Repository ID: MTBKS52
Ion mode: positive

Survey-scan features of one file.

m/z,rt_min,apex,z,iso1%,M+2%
668.621,17.65,1.8e1,-,-,-
598.829,17.65,1.4e1,-,-,-
563.542,17.65,3.3e1,-,-,-
623.620,17.65,2.6e1,-,-,-
217.106,17.65,2.3e1,-,-,-
573.503,17.65,1.9e1,-,-,-
542.569,17.65,1.7e1,-,-,-
447.907,17.65,1.0e1,-,-,-
536.516,17.66,3.4e1,-,-,-
702.869,17.66,3.3e1,-,-,-
838.837,17.66,2.4e1,-,-,-
498.507,17.66,1.4e1,-,-,-
537.913,17.67,2.0e1,-,-,-
630.781,17.67,1.3e1,-,-,-
331.208,17.67,1.3e1,-,-,-
511.506,17.67,1.0e1,-,-,-
170.106,17.67,1.0e1,-,-,-
632.619,17.68,3.6e1,-,-,-
508.481,17.68,1.9e1,-,-,-
102.088,17.68,1.4e1,-,-,-
569.583,17.68,1.4e1,-,-,-
197.976,17.68,1.3e1,-,-,-
569.843,17.68,1.1e1,-,-,-
1006.762,17.68,9.1e0,-,-,-
609.467,17.69,3.5e1,-,-,-
538.530,17.69,3.2e1,-,-,-
591.549,17.69,2.6e1,-,-,-
647.651,17.69,1.7e1,-,-,-
128.958,17.69,1.1e1,-,-,-
147.983,17.69,8.5e0,-,-,-
685.660,17.69,8.1e0,-,-,-
660.647,17.70,3.9e1,-,-,-
552.546,17.70,3.2e1,-,-,-
603.550,17.70,3.1e1,-,-,-
547.495,17.70,1.9e1,-,-,-
673.920,17.70,1.3e1,-,-,-
492.475,17.70,1.1e1,-,-,-
517.442,17.70,1.0e1,-,-,-
646.618,17.71,3.7e1,-,-,-
704.684,17.71,2.3e1,-,-,-
720.747,17.71,1.5e1,-,-,-
670.584,17.71,1.4e1,-,-,-
495.868,17.71,1.0e1,-,-,-
130.088,17.71,8.1e0,-,-,-
650.664,17.71,3.6e1,-,-,-
652.673,17.71,3.5e1,-,-,-
565.552,17.71,2.3e1,-,-,-
157.093,17.71,8.1e0,-,-,-
690.679,17.72,2.8e1,-,-,-
567.570,17.72,2.3e1,-,-,-
456.853,17.72,8.8e0,-,-,-
591.563,17.74,2.8e1,-,-,-
610.462,17.74,2.4e1,-,-,-
611.657,17.74,8.1e0,-,-,-
562.527,17.75,3.5e1,-,-,-
630.595,17.75,3.2e1,-,-,-
603.559,17.75,2.6e1,-,-,-
561.517,17.75,2.0e1,-,-,-
401.953,17.75,1.8e1,-,-,-
339.345,17.75,1.1e1,-,-,-
579.571,17.76,3.1e1,-,-,-
563.525,17.76,2.8e1,-,-,-
533.484,17.76,1.5e1,-,-,-
532.480,17.77,2.4e1,-,-,-
469.923,17.77,2.2e1,-,-,-
560.517,17.77,2.0e1,-,-,-
569.597,17.77,2.0e1,-,-,-
636.642,17.77,3.5e1,-,-,-
535.500,17.77,2.3e1,-,-,-
677.688,17.77,1.6e1,-,-,-
536.515,17.78,3.1e1,-,-,-
525.520,17.78,1.4e1,-,-,-
391.295,17.78,1.1e1,-,-,-
123.962,17.82,3.2e1,-,-,-
509.728,17.82,2.2e1,-,-,-
124.958,17.83,2.5e1,-,-,-
363.791,17.83,3.1e1,-,-,-
158.006,17.83,2.6e1,-,-,-
356.819,17.83,2.4e1,-,-,-
139.465,17.84,1.4e1,-,-,-
158.002,17.85,2.8e1,-,-,-
199.990,17.86,2.8e1,-,-,-
163.995,17.86,2.7e1,-,-,-
109.019,17.86,1.7e1,-,-,-
366.832,17.86,1.2e1,-,-,-
354.840,17.87,2.8e1,-,-,-
217.866,17.87,2.3e1,-,-,-
400.825,17.87,1.4e1,-,-,-
559.658,17.87,1.0e1,-,-,-
214.891,17.88,2.1e1,-,-,-
459.729,17.88,1.8e1,-,-,-
187.963,17.88,1.8e1,-,-,-
284.835,17.89,1.7e1,-,-,-
170.974,17.89,1.3e1,-,-,-
477.712,17.89,1.1e1,-,-,-
153.007,17.93,1.9e1,-,-,-
125.473,17.93,9.1e0,-,-,-
570.728,17.94,1.6e1,-,-,-
108.963,17.94,1.2e1,-,-,-
110.963,17.94,1.1e1,-,-,-
375.792,17.94,1.0e1,-,-,-
493.731,17.94,7.1e0,-,-,-
141.002,17.94,1.6e1,-,-,-
117.931,17.94,1.4e1,-,-,-
112.516,17.94,1.2e1,-,-,-
263.874,17.95,3.9e1,-,-,-
146.979,17.95,2.3e1,-,-,-
136.466,17.96,1.3e1,-,-,-
105.958,17.96,1.1e1,-,-,-
406.795,17.97,2.4e1,-,-,-
206.426,17.97,1.3e1,-,-,-
391.816,17.97,6.1e0,-,-,-
256.891,17.98,3.6e1,-,-,-
109.022,17.98,2.1e1,-,-,-
127.459,17.98,1.9e1,-,-,-
525.730,17.98,1.9e1,-,-,-
185.922,17.99,1.5e1,-,-,-
185.988,17.99,1.1e1,-,-,-
140.964,18.00,2.5e1,-,-,-
176.975,18.00,1.9e1,-,-,-
131.977,18.00,1.7e1,-,-,-
180.993,18.00,1.8e1,-,-,-
163.996,18.00,1.7e1,-,-,-
230.892,18.00,1.5e1,-,-,-
334.789,18.00,1.3e1,-,-,-
213.892,18.01,1.4e1,-,-,-
136.462,18.01,1.2e1,-,-,-
218.875,18.01,9.1e0,-,-,-
263.869,18.02,3.6e1,-,-,-
238.372,18.02,1.5e1,-,-,-
305.893,18.03,2.1e1,-,-,-
151.955,18.03,1.5e1,-,-,-
492.730,18.03,1.0e1,-,-,-
100.930,18.03,5.1e0,-,-,-
512.827,18.04,3.4e1,-,-,-
480.719,18.04,3.3e1,-,-,-
260.875,18.04,3.3e1,-,-,-
138.999,18.04,2.2e1,-,-,-
199.987,18.04,1.6e1,-,-,-
187.960,18.04,1.3e1,-,-,-
276.900,18.05,3.3e1,-,-,-
184.987,18.05,3.0e1,-,-,-
117.938,18.05,2.4e1,-,-,-
127.457,18.05,1.4e1,-,-,-
284.869,18.05,3.0e0,-,-,-
126.968,18.06,2.2e1,-,-,-
597.646,18.06,1.5e1,-,-,-
234.874,18.06,4.2e0,-,-,-
236.941,18.06,8.3e0,-,-,-
121.961,18.06,5.1e0,-,-,-
525.726,18.07,1.1e1,-,-,-
412.757,18.07,9.1e0,-,-,-
109.522,18.07,5.1e0,-,-,-
291.869,18.08,1.8e1,-,-,-
464.714,18.08,1.1e1,-,-,-
318.796,18.09,3.1e1,-,-,-
288.895,18.09,2.4e1,-,-,-
138.969,18.09,1.1e1,-,-,-
289.895,18.09,9.1e0,-,-,-
509.711,18.10,2.6e1,-,-,-
206.436,18.10,1.0e1,-,-,-
335.799,18.10,8.1e0,-,-,-
184.982,18.11,2.4e1,-,-,-
129.954,18.11,1.3e1,-,-,-
153.005,18.12,7.1e0,-,-,-
112.959,18.13,3.3e1,-,-,-
244.876,18.14,3.1e1,-,-,-
193.923,18.14,1.0e1,-,-,-
235.879,18.14,9.1e0,-,-,-
112.020,18.15,1.5e1,-,-,-
453.782,18.16,2.6e1,-,-,-
176.976,18.16,9.1e0,-,-,-
148.978,18.16,7.1e0,-,-,-
102.088,18.16,5.1e0,-,-,-
105.957,18.16,4.1e0,-,-,-
145.933,18.17,3.8e1,-,-,-
494.806,18.17,1.2e1,-,-,-
241.882,18.18,2.9e1,-,-,-
318.801,18.18,2.6e1,-,-,-
117.934,18.18,1.3e1,-,-,-
264.876,18.18,1.0e1,-,-,-
361.796,18.18,9.1e0,-,-,-
218.870,18.18,8.6e0,-,-,-
110.979,18.18,4.1e0,-,-,-
169.977,18.19,1.9e1,-,-,-
262.872,18.19,1.4e1,-,-,-
149.960,18.20,1.5e1,-,-,-
125.470,18.20,4.1e0,-,-,-
256.885,18.22,1.8e1,-,-,-
464.726,18.22,5.1e0,-,-,-
253.857,18.22,3.0e0,-,-,-
135.950,18.23,1.1e1,-,-,-
108.966,18.24,9.1e0,-,-,-
163.946,18.24,9.1e0,-,-,-
234.950,18.24,6.1e0,-,-,-
524.729,18.25,3.0e0,-,-,-
201.876,18.25,3.0e0,-,-,-
363.796,18.26,3.1e1,-,-,-
217.867,18.26,9.1e0,-,-,-
414.763,18.26,6.4e0,-,-,-
